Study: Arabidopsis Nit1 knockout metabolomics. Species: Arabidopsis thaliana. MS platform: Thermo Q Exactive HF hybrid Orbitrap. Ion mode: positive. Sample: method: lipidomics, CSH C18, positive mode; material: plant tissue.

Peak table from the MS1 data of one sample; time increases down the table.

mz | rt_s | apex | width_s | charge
770.0606 | 297 | 1.1e6 | 5 | -
125.0000 | 298 | 1.2e6 | 3 | -
184.0736 | 298 | 4.0e6 | 4 | -
311.2586 | 298 | 2.3e6 | 4 | -
304.2082 | 298 | 1.8e6 | 4 | -
741.4117 | 298 | 1.3e6 | 2 | -
759.1961 | 298 | 1.2e6 | 4 | -
233.6577 | 299 | 1.5e6 | 4 | -
263.2373 | 300 | 1.0e6 | 3 | -
593.5149 | 300 | 2.3e6 | 3 | 1
782.5684 | 300 | 2.1e6 | 3 | -
309.2428 | 300 | 1.9e6 | 3 | -
938.6603 | 300 | 1.3e6 | 3 | -
632.5169 | 300 | 1.1e6 | 3 | -
233.6644 | 300 | 7.1e5 | 3 | -
573.4885 | 301 | 4.2e6 | 6 | 1
339.2899 | 301 | 2.3e6 | 3 | 1
888.4998 | 301 | 8.4e5 | 2 | -
788.5969 | 302 | 4.1e6 | 4 | -
718.5841 | 302 | 3.6e6 | 2 | 1
593.5063 | 302 | 2.1e6 | 3 | -
192.6412 | 302 | 1.6e6 | 4 | -
923.5181 | 302 | 1.4e6 | 3 | -
196.6444 | 302 | 1.3e6 | 3 | -
192.8923 | 302 | 8.2e5 | 4 | -
196.6500 | 302 | 8.2e5 | 4 | -
774.5899 | 302 | 7.1e5 | 4 | -
692.5148 | 302 | 6.5e5 | 6 | -
900.6330 | 302 | 5.8e5 | 2 | -
808.5465 | 302 | 4.7e6 | 4 | 1
192.6467 | 302 | 1.1e6 | 4 | -
404.7785 | 302 | 9.8e5 | 3 | 2
536.1662 | 302 | 8.9e5 | 2 | 1
784.1988 | 302 | 7.0e5 | 4 | -
261.2217 | 302 | 5.3e5 | 2 | -
757.5556 | 302 | 5.2e5 | 3 | -
383.3676 | 303 | 1.0e6 | 3 | -
335.2584 | 303 | 4.7e6 | 4 | 1
773.5884 | 303 | 4.5e6 | 5 | -
196.3995 | 303 | 3.6e6 | 4 | -
